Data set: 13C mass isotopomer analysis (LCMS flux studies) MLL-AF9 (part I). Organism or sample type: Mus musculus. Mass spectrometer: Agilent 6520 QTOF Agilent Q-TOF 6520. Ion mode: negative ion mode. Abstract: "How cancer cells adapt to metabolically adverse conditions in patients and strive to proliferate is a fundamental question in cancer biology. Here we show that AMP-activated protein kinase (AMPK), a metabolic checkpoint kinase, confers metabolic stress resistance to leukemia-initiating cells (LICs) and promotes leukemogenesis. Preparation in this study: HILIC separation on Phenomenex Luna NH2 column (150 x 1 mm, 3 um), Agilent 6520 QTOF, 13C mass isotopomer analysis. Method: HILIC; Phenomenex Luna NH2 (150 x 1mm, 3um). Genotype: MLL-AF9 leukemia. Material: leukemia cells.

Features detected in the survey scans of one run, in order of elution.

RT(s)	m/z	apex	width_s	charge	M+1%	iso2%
1028	287.910	1.2e3	23	-	-	-
1029	441.131	4.1e3	48	-	-	-
1029	210.984	1.6e3	8	-	-	-
1029	488.271	1.2e3	37	-	-	-
1030	618.233	2.6e3	332	-	-	-
1030	276.929	2.6e3	7	-	-	-
1030	217.003	1.3e3	14	-	-	-
1031	214.913	2.1e3	51	-	-	-
1031	195.809	1.9e3	79	-	-	-
1031	519.108	1.7e3	28	-	-	-
1031	292.891	1.7e3	116	-	-	-
1032	401.018	2.4e3	8	-	-	-
1032	503.276	1.7e3	9	-	-	-
1033	345.089	1.9e3	20	-	-	-
1033	327.029	1.4e3	28	-	-	-
1033	347.084	1.2e3	24	-	-	-
1034	515.280	1.6e3	76	-	-	-
1034	209.932	1.5e3	46	-	-	-
1034	388.130	1.3e3	26	-	-	-
1035	338.893	1.2e3	31	-	-	-
1036	386.016	2.0e3	8	-	-	-
1036	423.991	1.8e3	9	-	-	-
1037	331.101	1.4e3	21	-	-	-
1037	335.899	1.3e3	85	-	-	-
1037	475.943	1.2e3	7	-	-	-
1038	459.967	1.5e3	9	-	-	-
1038	261.056	1.2e3	30	-	-	-
1039	249.033	2.8e3	11	-	-	-
1039	170.997	2.1e3	10	-	-	-
1039	719.055	1.7e3	12	2	62	-
1039	718.805	1.3e3	8	2	130	-
1039	324.943	1.2e3	19	-	-	-
1040	246.966	3.0e3	6	-	-	-
1040	958.744	2.5e3	10	3	151	-
1040	440.128	1.9e3	10	-	-	-
1040	235.179	1.8e3	21	-	-	-
1040	198.953	1.5e3	36	-	-	-
1041	345.088	2.3e3	12	-	-	-
1042	288.914	2.7e3	26	-	-	-
1042	719.310	1.6e3	10	-	-	-
1042	274.053	1.5e3	34	-	-	-
1043	194.908	1.3e3	4	-	-	-
1044	670.222	1.7e3	139	-	-	-
1044	329.921	1.5e3	49	-	-	-
1046	830.354	2.1e3	12	3	157	-
1046	617.234	1.6e3	9	-	-	-
1046	460.951	1.5e3	10	1	30	-
1047	440.948	5.1e3	10	1	17	17
1047	466.284	2.9e3	15	1	24	-
1047	831.361	1.4e3	12	-	-	-
1048	390.115	2.4e3	8	-	-	-
1048	323.030	1.9e3	13	-	-	-
1048	405.152	1.3e3	17	-	-	-
1048	128.035	1.3e3	70	-	-	-
1049	406.004	4.3e3	11	-	-	-
1049	407.007	3.7e3	9	-	-	-
1049	384.983	2.0e3	9	-	-	-
1049	372.969	1.3e3	13	-	-	-
1050	480.971	5.1e3	9	1	24	-
1050	831.026	2.8e3	10	1	19	-
1050	830.023	2.5e3	8	-	-	-
1050	410.025	1.4e3	11	-	-	-
1051	376.099	2.8e3	9	1	23	-
1051	291.085	2.7e3	11	-	-	-
1051	558.947	1.4e3	6	-	-	-
1052	263.004	4.3e3	11	1	18	14
1052	505.985	2.7e3	6	-	-	-
1052	581.973	2.6e3	7	1	38	-
1052	194.905	1.9e3	15	-	-	-
1052	559.064	1.2e3	21	1	40	-
1053	408.010	4.8e3	11	1	32	-
1053	521.935	3.6e3	10	1	25	-
1053	875.037	2.0e3	8	1	44	-
1053	134.048	1.6e3	8	-	-	-
1053	561.954	1.5e3	11	-	-	-
1053	738.652	1.4e3	7	2	71	-
1053	525.977	1.2e3	9	-	-	-
1053	479.298	1.2e3	15	1	43	-
1054	158.924	5.5e3	12	-	-	-
1054	499.954	4.8e3	10	-	-	-
1054	501.951	2.6e3	11	1	33	-
1054	875.030	2.2e3	6	1	39	29
1054	891.006	2.0e3	7	1	37	25
1054	134.045	1.7e3	9	-	-	-
1054	328.049	1.7e3	15	-	-	-
1054	362.080	1.6e3	9	-	-	-
1054	244.953	1.6e3	5	-	-	-
1054	467.985	1.3e3	8	-	-	-
1054	545.977	1.2e3	11	-	-	-
1054	226.940	1.2e3	6	-	-	-
1055	384.000	2.2e3	8	-	-	-
1055	537.909	1.5e3	12	-	-	-
1055	533.176	1.3e3	11	-	-	-
1056	523.934	1.9e3	12	1	38	-
1056	156.942	1.6e3	23	-	-	-
1059	635.248	1.5e3	221	-	-	-
1059	489.277	1.4e3	10	-	-	-
1061	274.055	1.6e3	7	1	30	-
1061	489.271	1.5e3	10	-	-	-
1062	580.253	1.4e3	16	-	-	-
1063	327.030	1.3e3	6	-	-	-
1063	422.108	1.2e3	37	-	-	-
1064	330.080	1.3e3	8	-	-	-
1064	440.871	1.2e3	51	-	-	-
1065	249.032	3.0e3	20	-	-	-
1065	311.910	1.7e3	65	-	-	-
1065	517.266	1.3e3	52	-	-	-
1066	199.804	1.3e3	42	-	-	-
1067	304.062	1.7e3	125	-	-	-
1067	288.065	1.3e3	14	-	-	-
1067	458.220	1.2e3	79	-	-	-
1069	345.088	3.3e3	173	-	-	-
1070	271.156	2.3e3	157	-	-	-
1071	347.088	1.6e3	41	-	-	-
1072	249.029	3.1e3	16	-	-	-
1073	288.910	2.5e3	63	-	-	-
1073	403.000	1.3e3	9	-	-	-
1073	423.091	1.3e3	36	-	-	-
1074	331.917	1.9e3	35	-	-	-
1074	271.097	1.2e3	49	-	-	-
1074	531.277	1.2e3	8	-	-	-
1078	388.130	2.2e3	142	-	-	-
1078	519.109	1.6e3	36	1	39	-
1079	274.051	2.7e3	166	-	-	-
1079	195.809	2.0e3	27	-	-	-
1079	358.158	1.2e3	8	-	-	-
1080	119.034	3.7e3	216	-	-	-
1080	997.015	1.8e3	45	-	-	-
1080	442.135	1.5e3	30	-	-	-
1082	808.117	2.4e3	11	1	35	40
1082	531.280	1.2e3	13	-	-	-
1083	162.838	2.3e3	68	-	-	-
1083	327.023	1.4e3	15	-	-	-
1083	486.248	1.4e3	103	-	-	-
1083	288.067	1.3e3	30	-	-	-
1083	344.033	1.3e3	10	-	-	-
1083	209.934	1.3e3	45	-	-	-
1084	403.553	1.8e3	10	1	35	-
1084	666.587	1.4e3	8	3	92	-
1085	488.270	1.3e3	33	-	-	-
1086	368.998	2.2e3	12	-	-	-
1086	331.103	2.1e3	44	-	-	-
1086	489.275	2.0e3	24	-	-	-
1086	329.092	1.6e3	171	-	-	-
1086	982.402	1.4e3	10	2	90	-
1086	172.525	1.2e3	10	-	-	-
1087	143.106	2.1e3	180	-	-	-
1087	331.919	1.3e3	14	-	-	-
1088	484.047	3.6e3	10	1	33	-
1088	208.535	2.2e3	12	-	-	-
1088	134.046	1.8e3	10	-	-	-
1088	573.953	1.4e3	9	-	-	-
1089	522.032	3.3e3	11	-	-	-
1089	260.511	1.6e3	10	-	-	-
1090	325.029	3.3e3	83	-	-	-
1092	376.943	4.9e3	11	1	13	-
1092	486.249	1.7e3	55	-	-	-
1093	197.807	2.6e3	71	-	-	-
1093	360.967	1.6e3	12	-	-	-
1093	659.304	1.4e3	7	1	63	-
1094	358.154	1.2e3	70	-	-	-
1095	335.901	1.4e3	50	-	-	-
1095	471.253	1.2e3	12	-	-	-
1096	659.313	1.4e3	6	-	-	-
1096	327.027	1.4e3	15	-	-	-
1096	330.079	1.3e3	35	-	-	-
1097	160.841	2.5e3	65	-	-	-
1097	515.950	1.3e3	10	3	63	-
1097	463.995	1.2e3	7	-	-	-
1098	652.045	3.3e3	10	1	23	-
1098	207.068	2.6e3	134	1	25	-
1098	479.972	2.3e3	11	1	19	-
1098	325.517	1.3e3	11	-	-	-
1098	505.271	1.3e3	68	-	-	-
1099	195.810	2.0e3	43	-	-	-
1099	389.120	1.6e3	47	-	-	-
1100	444.238	1.5e3	68	-	-	-
1100	199.804	1.3e3	35	-	-	-
1103	249.032	3.5e3	27	-	-	-
1103	382.547	2.3e3	18	2	32	-
1103	472.248	2.0e3	55	-	-	-
1104	515.283	2.4e3	77	-	-	-
1104	115.076	1.6e3	42	-	-	-
1104	191.020	1.5e3	14	-	-	-
1104	471.257	1.3e3	127	-	-	-
1105	766.105	3.2e3	22	-	-	-
1106	337.897	1.2e3	63	-	-	-
1106	198.954	1.2e3	38	-	-	-
1107	380.905	1.6e3	69	-	-	-
1107	460.229	1.3e3	118	-	-	-
1108	246.888	1.7e3	25	-	-	-
1108	285.095	1.2e3	9	-	-	-
1110	274.054	1.9e3	10	-	-	-
1111	347.089	1.5e3	22	-	-	-
1113	371.536	4.4e3	11	2	32	-
1114	330.079	1.4e3	68	-	-	-
1114	819.997	1.3e3	8	-	-	-
1115	782.040	3.0e3	8	1	32	24
1116	517.269	1.4e3	32	-	-	-
1116	499.278	1.2e3	55	-	-	-
1117	331.104	2.4e3	90	-	-	-
1117	327.028	1.5e3	13	-	-	-
1117	246.891	1.4e3	34	-	-	-
1117	417.184	1.2e3	18	-	-	-
1118	402.012	1.8e3	13	-	-	-
1119	519.932	3.6e3	9	-	-	-
1119	488.272	1.3e3	9	-	-	-
1119	288.065	1.3e3	20	-	-	-
1120	503.272	2.3e3	296	-	-	-
1120	235.180	1.8e3	209	-	-	-
1120	344.031	1.5e3	96	-	-	-
1121	501.264	1.9e3	115	-	-	-
1122	214.911	1.4e3	7	-	-	-
1122	329.088	1.3e3	7	-	-	-
1123	249.032	3.3e3	10	-	-	-
1124	191.021	1.4e3	8	-	-	-
1124	444.234	1.2e3	11	-	-	-
1127	542.902	1.8e3	10	-	-	-
1127	632.808	1.2e3	11	-	-	-
1128	402.993	5.8e3	12	1	20	12
1128	504.940	2.7e3	12	-	-	-
1128	485.970	1.8e3	11	-	-	-
1128	486.972	1.3e3	11	-	-	-
1129	558.871	2.5e3	12	-	-	-
1129	542.896	1.7e3	12	-	-	-
1129	524.929	1.4e3	8	-	-	-
1129	307.078	1.3e3	83	-	-	-
1130	563.930	1.9e3	10	1	45	-
1130	641.866	1.4e3	10	1	31	-
1131	158.925	4.5e3	12	-	-	-
1131	510.000	3.7e3	11	1	24	-
1131	655.831	3.6e3	13	1	21	61
1131	603.904	2.4e3	13	1	31	27
1131	601.897	2.3e3	13	1	37	-
1131	134.046	1.8e3	10	-	-	-
1131	156.987	1.4e3	127	-	-	-
1132	547.949	3.3e3	11	1	23	29
1132	408.010	3.0e3	15	-	-	-
1132	463.973	2.0e3	14	-	-	-
1132	346.062	1.9e3	11	-	-	-
1132	115.075	1.6e3	55	-	-	-
1132	288.907	1.6e3	16	-	-	-
1132	587.966	1.2e3	9	-	-	-
1133	617.874	4.3e3	13	-	-	-
1133	619.874	2.6e3	14	1	31	26
1133	639.857	2.2e3	14	1	26	-
1135	327.028	1.3e3	5	-	-	-
1136	382.548	1.8e3	12	-	-	-
1136	866.121	1.3e3	11	1	53	-
1137	59.014	2.3e3	123	-	-	-
1137	472.251	1.7e3	10	-	-	-
1138	347.090	1.4e3	47	-	-	-
1142	458.221	1.2e3	136	-	-	-
1143	192.901	1.3e3	37	-	-	-
1144	325.027	3.0e3	5	-	-	-
1145	531.287	1.2e3	27	-	-	-
1147	388.128	1.9e3	12	-	-	-
1147	380.906	1.2e3	19	-	-	-
1149	527.277	1.2e3	115	1	47	-
1150	488.266	1.4e3	16	-	-	-
1151	249.033	3.0e3	87	-	-	-
1151	317.096	1.6e3	109	-	-	-
1152	487.280	3.6e3	215	-	-	-
1152	513.295	2.5e3	174	-	-	-
1153	389.121	1.5e3	52	-	-	-
1153	415.176	1.2e3	146	-	-	-
1154	197.808	1.9e3	9	-	-	-
1154	423.094	1.2e3	83	-	-	-
1155	517.270	1.3e3	46	-	-	-
1156	444.238	1.7e3	148	-	-	-
1157	288.910	1.5e3	13	-	-	-
1158	472.248	2.1e3	89	-	-	-
1159	270.933	1.2e3	72	-	-	-
1160	258.763	1.2e3	61	-	-	-
1161	288.071	1.3e3	9	-	-	-
1162	112.896	2.3e3	121	-	-	-
1162	529.287	2.0e3	158	1	43	-
1162	327.027	1.4e3	15	-	-	-
1164	460.229	1.2e3	39	-	-	-
1165	358.155	1.6e3	102	-	-	-
1165	332.694	1.4e3	63	-	-	-
1165	335.902	1.4e3	50	-	-	-
1166	515.282	2.2e3	113	-	-	-
1166	141.016	2.2e3	92	-	-	-
1166	489.274	2.1e3	93	-	-	-
1166	276.048	1.2e3	49	-	-	-
1170	325.029	2.7e3	103	-	-	-
1170	192.956	1.2e3	66	-	-	-
1171	257.819	1.2e3	39	-	-	-
1172	329.089	1.4e3	22	-	-	-
1173	195.810	1.6e3	51	-	-	-
1173	192.901	1.6e3	84	-	-	-
1174	327.034	1.2e3	6	-	-	-
1174	499.278	1.2e3	46	-	-	-
1175	248.885	1.4e3	67	-	-	-
1176	110.898	3.3e3	128	-	-	-
1177	330.080	1.2e3	33	-	-	-
1178	521.982	4.6e3	13	1	25	-
1178	486.248	1.5e3	108	-	-	-
1179	389.124	1.2e3	8	-	-	-
1180	559.937	2.2e3	11	-	-	-
1180	196.902	1.7e3	72	-	-	-
1180	501.264	1.6e3	95	-	-	-
1181	470.255	3.9e3	185	-	-	-
1182	92.927	1.4e3	46	-	-	-
1182	531.282	1.2e3	53	-	-	-
1183	155.946	2.6e3	92	-	-	-
1183	527.277	1.2e3	46	-	-	-
1184	132.937	1.7e3	102	-	-	-
1185	517.266	1.2e3	13	-	-	-
1186	168.912	1.2e3	56	-	-	-
1187	690.167	1.2e3	180	1	32	-
1189	304.063	1.3e3	52	-	-	-
1189	327.024	1.2e3	15	-	-	-
1190	198.953	1.5e3	24	-	-	-
1191	956.969	1.2e3	10	-	-	-
1192	108.901	2.8e3	122	-	-	-
1192	246.889	2.2e3	76	-	-	-
1192	488.270	1.4e3	41	-	-	-
1192	338.895	1.2e3	33	-	-	-
1193	255.231	2.3e3	19	-	-	-
1193	517.275	1.2e3	11	-	-	-
1194	307.080	1.3e3	12	-	-	-
1195	489.273	1.8e3	93	-	-	-
1197	331.106	1.8e3	10	-	-	-
1197	306.855	1.5e3	67	-	-	-
1198	389.120	1.4e3	61	-	-	-
1205	246.890	1.8e3	8	-	-	-
1205	396.862	1.2e3	44	-	-	-
1205	263.004	1.2e3	42	-	-	-
1208	331.101	1.8e3	57	-	-	-
1211	112.894	1.7e3	8	-	-	-
1212	270.879	1.2e3	31	-	-	-
1213	271.154	1.6e3	14	-	-	-
1215	580.258	1.3e3	39	-	-	-
1215	248.884	1.2e3	24	-	-	-
1216	670.222	1.5e3	405	-	-	-
1216	198.953	1.4e3	18	-	-	-
1217	246.888	1.8e3	18	-	-	-
1218	517.271	1.3e3	54	-	-	-
1219	488.273	1.2e3	46	-	-	-
1221	329.921	1.9e3	94	-	-	-
1223	195.809	1.6e3	49	-	-	-
1223	529.287	1.5e3	64	-	-	-
1226	219.844	1.4e3	52	-	-	-
1230	199.803	1.5e3	16	-	-	-
1232	255.233	2.2e3	10	-	-	-
1232	248.887	1.2e3	22	-	-	-
1233	246.889	2.0e3	48	-	-	-
1233	171.138	1.3e3	12	-	-	-
1236	217.004	1.3e3	8	-	-	-
1237	197.806	2.1e3	122	-	-	-
1238	249.031	2.2e3	17	-	-	-
1238	337.898	1.6e3	44	-	-	-
1239	313.907	2.3e3	86	-	-	-
1239	196.903	1.7e3	49	-	-	-
1239	329.092	1.3e3	86	-	-	-
1239	195.808	1.3e3	8	-	-	-
1240	255.231	2.7e3	148	-	-	-
1241	311.909	2.0e3	87	-	-	-
1241	246.886	1.8e3	11	-	-	-
1241	513.292	1.6e3	25	-	-	-
1241	472.247	1.4e3	48	-	-	-
1242	195.810	1.8e3	82	-	-	-
1244	307.078	1.2e3	34	-	-	-
1246	635.246	1.4e3	52	-	-	-
1248	160.841	2.3e3	183	-	-	-
1252	248.884	1.2e3	12	-	-	-
1253	580.254	1.3e3	69	-	-	-
1254	192.901	1.4e3	16	-	-	-
1255	174.954	4.5e3	44	-	-	-
1255	249.034	2.8e3	18	-	-	-
1256	209.932	1.3e3	35	-	-	-
1256	132.935	1.3e3	16	-	-	-
1256	270.935	1.2e3	39	-	-	-
1257	329.921	2.3e3	30	-	-	-
1258	338.896	1.4e3	60	-	-	-
1260	957.969	2.5e3	166	-	-	-
1262	325.031	1.8e3	16	-	-	-
1263	199.804	1.2e3	85	-	-	-
1264	255.820	1.5e3	96	-	-	-
1265	277.930	1.2e3	39	-	-	-
1266	672.222	1.2e3	41	-	-	-
1266	275.933	1.2e3	60	-	-	-
1267	329.089	1.3e3	15	-	-	-
1267	331.100	1.3e3	9	-	-	-
1267	263.004	1.2e3	31	-	-	-
1268	214.913	2.7e3	93	-	-	-
1275	249.032	2.1e3	17	-	-	-
1275	274.051	1.5e3	48	-	-	-
1276	214.915	2.5e3	8	-	-	-
1279	219.845	1.4e3	32	-	-	-
1280	209.933	1.4e3	24	-	-	-
1280	263.005	1.2e3	14	-	-	-
1285	246.890	1.7e3	52	-	-	-
1285	143.107	1.3e3	102	-	-	-
1289	389.120	1.3e3	24	-	-	-
1291	306.856	1.2e3	13	-	-	-
1293	263.006	1.3e3	18	-	-	-
1296	249.035	1.7e3	46	-	-	-
